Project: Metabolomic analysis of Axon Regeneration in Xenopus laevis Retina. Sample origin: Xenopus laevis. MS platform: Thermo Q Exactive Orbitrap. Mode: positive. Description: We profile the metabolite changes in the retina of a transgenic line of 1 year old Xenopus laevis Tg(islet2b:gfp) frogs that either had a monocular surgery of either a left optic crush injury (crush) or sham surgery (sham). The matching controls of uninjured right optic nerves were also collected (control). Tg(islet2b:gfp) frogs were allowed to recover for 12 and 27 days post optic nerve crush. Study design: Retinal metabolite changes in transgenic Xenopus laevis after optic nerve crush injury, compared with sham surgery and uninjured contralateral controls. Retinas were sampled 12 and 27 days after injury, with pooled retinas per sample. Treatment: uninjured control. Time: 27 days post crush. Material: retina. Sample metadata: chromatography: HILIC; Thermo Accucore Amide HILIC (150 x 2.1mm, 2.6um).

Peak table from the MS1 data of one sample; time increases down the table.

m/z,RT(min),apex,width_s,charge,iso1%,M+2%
72.081,5.40,1.3e5,18,-,-,-
116.071,5.46,1.1e6,8,1,5,-
568.338,5.46,4.4e5,5,1,34,-
105.104,5.46,3.2e5,6,-,-,-
121.974,5.46,2.9e5,5,-,-,-
256.299,5.46,2.6e5,8,-,-,-
332.330,5.46,1.7e5,7,1,26,-
522.354,5.46,1.6e5,8,-,-,-
216.922,5.46,1.5e5,18,-,-,-
526.292,5.46,1.3e5,4,-,-,-
301.284,5.46,1.2e5,5,-,-,-
104.105,5.58,1.8e5,4,-,-,-
90.977,5.60,7.3e5,3,-,-,-
158.964,5.60,4.4e5,4,-,-,-
104.105,5.60,3.0e5,5,-,-,-
76.076,5.60,2.3e5,3,-,-,-
105.042,5.63,1.3e6,5,-,-,-
74.097,5.65,1.4e6,4,-,-,-
158.964,5.67,1.2e5,5,-,-,-
79.990,5.72,4.6e5,7,-,-,-
105.042,5.86,1.2e6,13,-,-,-
74.097,5.89,6.7e5,7,-,-,-
74.097,5.91,4.0e5,5,-,-,-
154.058,5.93,1.9e5,5,-,-,-
105.042,5.98,7.7e5,7,-,-,-
132.077,6.00,3.3e5,12,1,5,1
154.058,6.00,2.6e5,7,1,5,-
113.107,6.00,2.1e5,13,-,-,-
144.982,6.00,1.4e5,17,1,5,44
74.097,6.01,8.7e5,7,-,-,-
285.334,6.05,1.3e5,25,-,-,-
74.097,6.10,1.4e6,7,1,4,-
154.058,6.10,2.0e5,5,-,-,-
104.107,6.14,1.3e6,6,-,-,-
74.097,6.15,1.0e6,6,-,-,-
105.042,6.17,9.6e5,5,-,-,-
74.097,6.22,1.2e6,4,-,-,-
284.330,6.22,6.5e5,25,-,-,-
113.107,6.22,1.8e5,8,-,-,-
104.107,6.26,1.4e6,4,1,11,-
105.042,6.26,5.9e5,4,-,-,-
74.097,6.28,2.7e5,5,-,-,-
104.107,6.33,4.5e5,7,-,-,-
284.330,6.45,5.4e5,6,1,19,2
105.111,6.45,2.1e5,7,1,2,-
79.990,6.45,1.6e5,3,1,2,10
113.107,6.45,1.2e5,5,1,8,-
74.097,6.47,3.5e5,5,1,5,-
83.061,6.47,1.3e5,6,1,5,-
105.042,6.50,8.4e5,3,1,5,-
105.042,6.55,7.3e5,9,-,-,-
104.107,6.59,5.5e5,5,-,-,-
105.042,6.59,2.3e5,4,-,-,-
284.330,6.62,3.1e5,4,1,21,-
102.092,6.71,1.8e5,4,1,7,-
284.330,6.75,3.8e5,6,1,19,3
113.107,6.75,2.0e5,6,1,7,-
83.061,6.75,1.7e5,4,-,-,-
86.097,6.75,1.7e5,5,1,6,-
79.990,6.75,1.3e5,4,-,-,-
102.092,6.82,2.3e5,4,-,-,-
113.107,6.82,2.1e5,4,1,7,-
86.097,6.82,1.9e5,4,-,-,-
83.061,6.82,1.6e5,4,-,-,-
79.990,6.82,1.3e5,4,-,-,-
105.111,6.82,1.2e5,4,-,-,-
284.330,6.94,4.0e5,4,1,21,-
113.107,6.94,1.5e5,4,1,7,-
104.107,7.06,1.4e6,5,1,2,-
102.092,7.06,1.8e5,4,1,5,-
86.097,7.06,1.3e5,4,-,-,-
83.061,7.06,1.2e5,4,-,-,-
74.097,7.11,4.1e5,5,-,-,-
113.107,7.11,2.0e5,6,1,7,-
284.330,7.13,3.6e5,4,1,21,2
105.042,7.18,3.6e5,3,-,-,-
105.042,7.27,1.6e5,6,-,-,-
284.330,7.29,4.9e5,4,1,21,2
113.107,7.29,2.2e5,4,1,8,-
86.097,7.31,1.3e5,4,1,5,-
105.111,7.31,1.2e5,4,1,4,-
104.107,7.34,3.9e5,7,1,1,1
104.107,7.36,1.6e6,4,-,-,-
284.330,7.50,4.4e5,4,1,20,2
113.107,7.50,1.5e5,4,1,8,-
284.330,7.62,3.4e5,4,1,20,-
102.092,7.62,2.0e5,4,1,4,-
83.061,7.62,1.4e5,5,1,4,-
79.990,7.62,1.2e5,5,1,2,9
104.107,7.65,1.3e6,3,1,11,-
284.330,7.72,3.5e5,4,1,21,2
113.107,7.72,1.6e5,4,1,8,-
104.107,7.83,2.1e5,4,-,-,-
113.107,7.83,1.5e5,4,-,-,-
284.330,7.90,3.0e5,4,1,20,-
86.097,7.90,1.9e5,4,-,-,-
83.061,7.90,1.2e5,4,-,-,-
104.107,8.04,5.4e5,3,1,5,-
284.330,8.04,2.9e5,4,1,20,-
113.107,8.04,2.4e5,6,1,7,-
105.043,8.04,1.9e5,4,1,5,-
74.097,8.04,1.9e5,4,-,-,-
102.092,8.11,1.1e6,4,-,-,-
284.330,8.11,8.0e5,4,1,18,2
86.097,8.11,5.4e5,4,1,4,-
83.061,8.11,4.4e5,4,1,4,-
79.990,8.11,2.6e5,4,-,-,-
111.092,8.11,2.6e5,4,1,7,-
105.111,8.11,2.5e5,4,-,-,-
273.167,8.11,2.0e5,4,1,11,-
97.076,8.11,1.8e5,4,-,-,-
102.128,8.11,1.6e5,4,1,7,-
75.100,8.11,1.3e5,4,-,-,-
217.104,8.11,1.3e5,4,-,-,-
255.156,8.11,1.2e5,3,1,11,-
284.330,8.25,2.0e5,4,1,21,-
284.330,8.32,3.0e5,4,1,19,-
113.107,8.32,2.7e5,4,1,8,-
104.107,8.32,2.4e5,10,-,-,-
284.330,8.42,3.0e5,4,1,19,-
86.097,8.42,1.6e5,4,-,-,-
83.061,8.42,1.5e5,4,-,-,-
105.042,8.49,2.1e5,4,-,-,-
284.330,8.53,2.9e5,4,1,20,-
102.092,8.53,2.8e5,3,-,-,-
83.061,8.53,2.1e5,4,-,-,-
79.990,8.53,1.6e5,4,-,-,-
86.097,8.53,1.5e5,4,-,-,-
105.111,8.53,1.4e5,4,-,-,-
105.042,8.61,9.6e5,7,1,4,-
102.092,8.61,2.6e5,3,1,5,1
86.097,8.61,1.5e5,3,1,5,-
83.061,8.61,1.4e5,3,-,-,-
104.107,8.63,1.2e6,4,1,8,-
105.042,8.68,9.1e5,6,-,-,-
74.097,8.68,6.0e5,4,-,-,-
83.061,8.68,1.3e5,3,-,-,-
284.330,8.79,4.0e5,7,1,21,2
113.107,8.79,3.7e5,6,1,6,-
102.092,8.79,3.1e5,5,1,5,-
86.097,8.79,1.6e5,5,1,5,-
83.061,8.79,1.5e5,3,1,7,-
79.990,8.79,1.5e5,3,1,2,9
83.061,8.82,1.9e5,3,1,5,-
79.990,8.82,1.3e5,3,1,2,11
105.042,8.88,7.8e5,4,-,-,-
74.097,8.88,4.5e5,4,-,-,-
284.330,8.93,3.1e5,3,1,20,-
102.092,8.93,3.1e5,4,-,-,-
86.097,8.93,1.5e5,4,1,6,-
105.111,8.93,1.2e5,4,-,-,-
113.107,9.02,1.6e5,4,-,-,-
284.330,9.02,1.2e5,4,1,24,-
113.107,9.10,1.9e5,4,-,-,-
102.092,9.10,1.8e5,4,-,-,-
284.330,9.10,1.6e5,6,1,21,-
104.107,9.17,5.4e5,7,-,-,-
104.107,9.22,4.3e5,3,1,13,-
105.042,9.22,2.7e5,3,1,8,-
74.097,9.22,1.5e5,6,1,8,-
284.330,9.24,2.0e5,3,1,19,-
284.330,9.33,2.3e5,4,1,21,-
102.092,9.33,1.1e5,4,-,-,-
74.097,9.40,2.2e5,5,1,4,-
113.107,9.42,1.8e5,4,1,8,-
284.330,9.42,1.8e5,4,1,19,-
104.107,9.49,5.1e5,4,-,-,-
105.042,9.54,3.5e5,9,-,-,-
104.107,9.57,1.0e6,4,1,5,-
104.107,9.66,5.6e5,4,1,8,-
74.097,9.66,1.4e5,4,1,8,-
284.330,9.68,1.1e5,4,1,18,-
113.107,9.70,1.6e5,6,1,6,-
105.042,9.73,1.8e5,4,1,12,-
113.107,9.84,3.3e5,3,-,-,-
102.092,9.84,2.8e5,4,-,-,-
86.097,9.84,1.3e5,4,-,-,-
104.107,9.94,1.5e6,8,1,5,-
105.043,9.94,7.9e5,7,1,4,-
74.097,9.94,4.6e5,4,1,4,-
284.330,9.94,2.6e5,4,1,20,3
102.092,9.94,2.5e5,4,-,-,-
86.097,9.94,1.1e5,5,-,-,-
74.097,9.97,2.9e5,7,1,7,-
113.107,10.22,2.2e5,4,1,7,-
284.330,10.22,1.8e5,4,1,21,2
74.097,10.29,1.9e5,5,-,-,-
104.107,10.36,7.3e5,7,1,5,-
113.107,10.36,1.8e5,4,1,6,-
102.092,10.36,1.7e5,4,-,-,-
104.107,10.46,3.4e5,4,-,-,-
113.107,10.46,2.4e5,4,-,-,-
284.330,10.46,1.3e5,4,1,19,-
105.042,10.59,3.1e5,4,-,-,-
284.330,10.67,1.4e5,4,1,19,-
113.107,10.83,3.0e5,4,-,-,-
102.092,10.83,2.1e5,4,-,-,-
83.061,10.83,1.3e5,4,1,6,-
105.043,10.86,1.2e6,8,1,4,-
86.097,10.86,1.4e5,7,1,7,-
208.039,10.88,1.2e5,8,1,7,-
113.107,10.92,3.0e5,5,1,7,-
284.331,10.92,2.1e5,8,1,21,-
86.097,11.07,1.6e5,4,-,-,-
83.061,11.07,1.5e5,4,-,-,-
284.330,11.07,1.4e5,4,1,19,-
102.092,11.14,1.2e5,6,1,5,-
74.097,11.28,1.9e5,5,-,-,-
104.107,11.35,5.0e5,5,-,-,-
105.042,11.35,3.5e5,4,-,-,-
102.092,11.35,1.5e5,5,-,-,-
105.043,11.51,1.2e6,14,1,4,-
102.092,11.51,4.6e5,4,1,6,-
113.107,11.51,4.4e5,4,-,-,-
83.061,11.51,2.2e5,4,1,5,-
86.097,11.51,1.6e5,4,1,5,-
144.982,11.51,1.4e5,6,-,-,-
104.107,11.53,4.3e5,7,-,-,-
105.042,11.53,3.2e5,4,1,14,-
74.097,11.61,1.1e6,4,-,-,-
102.092,11.61,5.1e5,4,1,14,-
144.982,11.61,3.1e5,4,-,-,-
86.097,11.61,2.0e5,4,-,-,-
83.061,11.61,1.8e5,4,-,-,-
105.111,11.65,3.0e5,4,-,-,-
102.128,11.65,1.8e5,3,-,-,-
217.104,11.65,1.4e5,4,-,-,-
88.113,11.65,1.2e5,4,-,-,-
74.072,11.65,1.2e5,4,-,-,-
113.107,11.68,4.8e5,4,-,-,-
86.097,11.68,1.6e5,4,-,-,-
144.982,11.72,1.4e6,5,1,3,39
83.061,11.72,1.3e6,4,1,5,-
284.331,11.72,1.1e6,4,1,20,2
111.092,11.72,8.8e5,4,1,6,-
105.111,11.72,7.4e5,4,1,3,-
273.167,11.72,6.5e5,4,1,12,-
79.990,11.72,5.7e5,4,-,-,-
97.076,11.72,5.2e5,4,1,5,-
102.128,11.72,5.2e5,4,1,6,-
279.093,11.72,5.1e5,4,1,20,-
352.182,11.72,3.4e5,4,1,20,-
217.104,11.72,3.3e5,4,1,7,-
88.113,11.72,3.3e5,4,-,-,-
95.061,11.72,3.0e5,4,-,-,-
313.198,11.72,2.9e5,4,1,15,-
196.206,11.72,2.7e5,4,1,14,-
125.107,11.72,2.5e5,4,1,7,-
106.046,11.72,2.5e5,4,-,-,-
255.156,11.72,2.5e5,4,-,-,-
337.146,11.72,2.5e5,4,1,17,-
100.112,11.72,2.4e5,4,1,7,-
215.125,11.72,2.1e5,4,1,12,-
182.190,11.72,2.1e5,4,1,15,-
208.039,11.72,2.1e5,4,-,-,-
324.151,11.72,2.0e5,4,1,22,-
203.175,11.72,1.9e5,4,1,11,-
103.095,11.72,1.8e5,4,-,-,-
331.208,11.72,1.7e5,4,-,-,-
81.045,11.72,1.7e5,4,-,-,-
130.159,11.72,1.7e5,4,1,6,-
85.077,11.72,1.6e5,4,-,-,-
119.118,11.72,1.5e5,4,-,-,-
308.242,11.72,1.4e5,4,1,15,-
90.092,11.72,1.4e5,4,-,-,-
168.113,11.72,1.4e5,4,1,6,-
332.330,11.72,1.3e5,4,1,19,-
261.130,11.72,1.3e5,4,1,8,-
106.087,11.72,1.2e5,4,-,-,-
256.299,11.72,1.2e5,4,1,18,-
353.145,11.72,1.1e5,5,1,26,-
74.097,11.75,4.2e5,4,-,-,-
83.061,11.79,1.1e6,3,-,-,-
284.331,11.79,1.0e6,3,1,19,2
86.097,11.79,9.0e5,3,-,-,-
144.982,11.79,5.8e5,4,1,4,-
273.167,11.79,5.3e5,3,1,14,-
111.092,11.79,5.0e5,3,1,6,-
279.093,11.79,4.1e5,3,1,19,-
102.128,11.79,3.8e5,3,1,6,-
79.990,11.79,3.5e5,3,-,-,-
97.076,11.79,2.7e5,3,-,-,-
217.104,11.79,2.7e5,3,1,8,-
352.182,11.79,2.7e5,3,1,21,-
313.198,11.79,2.6e5,4,1,15,-
196.206,11.79,2.5e5,4,1,15,-
95.061,11.79,2.3e5,3,-,-,-
125.107,11.79,2.1e5,3,1,6,-
255.156,11.79,2.0e5,3,1,10,-
324.151,11.79,1.9e5,3,1,17,-
88.113,11.79,1.9e5,3,-,-,-
208.039,11.79,1.9e5,3,-,-,-
182.190,11.79,1.9e5,4,1,13,-
100.112,11.79,1.5e5,3,-,-,-
130.159,11.79,1.4e5,4,1,9,-
331.208,11.79,1.4e5,4,1,12,-
203.175,11.79,1.4e5,3,1,13,-
215.125,11.79,1.4e5,3,-,-,-
337.146,11.79,1.3e5,3,1,16,-
308.242,11.79,1.3e5,4,1,11,-
81.045,11.79,1.2e5,3,-,-,-
332.330,11.79,1.2e5,4,1,26,-
113.107,11.89,3.2e5,3,-,-,-
104.107,12.00,4.6e5,4,-,-,-
74.097,12.03,8.7e5,6,-,-,-
102.092,12.03,2.8e5,4,-,-,-
74.097,12.07,1.4e6,4,1,7,-
105.042,12.07,6.9e5,5,1,7,-
86.097,12.10,3.8e5,5,1,6,-
113.107,12.10,3.5e5,7,-,-,-
83.061,12.10,2.4e5,5,1,5,-
105.111,12.10,1.8e5,5,1,3,-
102.128,12.10,1.6e5,9,-,-,-
79.990,12.10,1.2e5,5,-,-,-
74.097,12.17,9.4e5,5,-,-,-
273.167,12.17,1.9e5,4,1,12,-
105.043,12.23,5.6e5,4,-,-,-
104.107,12.24,1.1e6,6,-,-,-
74.097,12.31,6.1e5,4,-,-,-
102.092,12.35,8.1e5,4,1,5,-
86.097,12.35,5.3e5,4,1,6,-
113.107,12.35,3.8e5,6,1,11,-
83.061,12.35,2.0e5,3,1,5,-
105.111,12.35,1.7e5,4,-,-,-
88.113,12.35,1.4e5,4,-,-,-
104.107,12.38,7.7e5,5,-,-,-
279.093,12.38,2.8e5,5,1,20,1
273.167,12.38,2.7e5,5,1,11,-
332.330,12.38,2.2e5,5,1,25,3
298.310,12.38,1.8e5,5,1,19,-
256.299,12.38,1.8e5,5,1,17,-
352.182,12.38,1.7e5,8,1,29,3
304.299,12.38,1.7e5,5,1,22,-
282.315,12.38,1.5e5,5,1,19,9
313.198,12.38,1.4e5,5,1,15,-
217.104,12.38,1.3e5,4,1,8,-
146.117,12.38,1.2e5,5,-,-,-
74.097,12.47,1.4e6,4,1,12,-
102.092,12.47,2.9e5,4,-,-,-
102.092,12.49,1.3e6,5,1,5,-
83.061,12.49,4.4e5,4,1,5,-
102.128,12.49,2.7e5,5,1,7,-
79.990,12.49,2.4e5,4,-,-,-
88.113,12.49,2.2e5,5,-,-,-
273.167,12.49,1.7e5,5,-,-,-
111.092,12.49,1.3e5,4,1,7,-
105.043,12.50,8.8e5,6,1,9,-
102.092,12.56,6.3e5,4,1,11,1
86.097,12.56,4.4e5,4,1,11,-
83.061,12.57,4.8e5,3,-,-,-
102.128,12.57,3.2e5,4,-,-,-
273.167,12.57,3.2e5,4,1,13,-
279.093,12.57,3.0e5,4,1,22,1
332.330,12.57,2.7e5,4,1,25,2
88.113,12.57,2.6e5,3,1,7,-
352.182,12.57,2.2e5,4,1,22,3
256.299,12.57,2.1e5,4,1,20,-
298.310,12.57,2.1e5,4,1,21,-
304.299,12.57,1.9e5,4,1,24,3
282.315,12.57,1.7e5,4,1,22,-
111.092,12.57,1.7e5,4,-,-,-
79.990,12.57,1.7e5,3,-,-,-
313.198,12.57,1.5e5,4,1,17,-
217.104,12.57,1.4e5,4,1,8,-
324.150,12.57,1.4e5,4,1,19,-
167.154,12.57,1.3e5,4,1,9,10
146.117,12.57,1.3e5,4,1,8,-
196.206,12.57,1.2e5,4,-,-,-
208.039,12.57,1.2e5,3,-,-,-
86.097,12.70,3.2e5,4,-,-,-
83.061,12.71,2.0e5,5,1,5,-
74.097,12.75,1.3e6,5,-,-,-
113.107,12.75,2.0e5,8,-,-,-
83.061,12.82,1.1e6,4,1,4,-
105.111,12.82,8.1e5,4,1,5,-
88.113,12.82,6.8e5,4,1,5,-
102.128,12.82,5.2e5,4,1,8,-
352.182,12.82,4.7e5,3,1,21,3
279.093,12.82,4.6e5,3,1,20,-
332.330,12.82,4.5e5,4,1,25,3
298.310,12.82,4.3e5,4,1,19,-
79.990,12.82,4.0e5,4,-,-,-
75.100,12.82,3.7e5,4,-,-,-
273.167,12.82,3.7e5,3,1,12,-
304.299,12.82,3.5e5,4,1,23,-
256.299,12.82,3.5e5,4,1,16,-
282.315,12.82,3.4e5,4,1,24,7
324.151,12.82,2.7e5,3,1,24,-
167.154,12.82,2.3e5,4,1,9,8
111.092,12.82,2.3e5,4,-,-,-
95.061,12.82,2.3e5,4,-,-,-
146.117,12.82,2.3e5,4,1,9,-
300.325,12.82,2.1e5,4,1,14,-
313.198,12.82,1.5e5,4,1,13,-
196.206,12.82,1.5e5,4,1,11,-
353.145,12.82,1.5e5,4,1,29,-
118.123,12.82,1.4e5,4,-,-,-
263.088,12.82,1.4e5,4,1,20,5
203.175,12.82,1.3e5,4,1,10,-
103.095,12.82,1.3e5,4,-,-,-
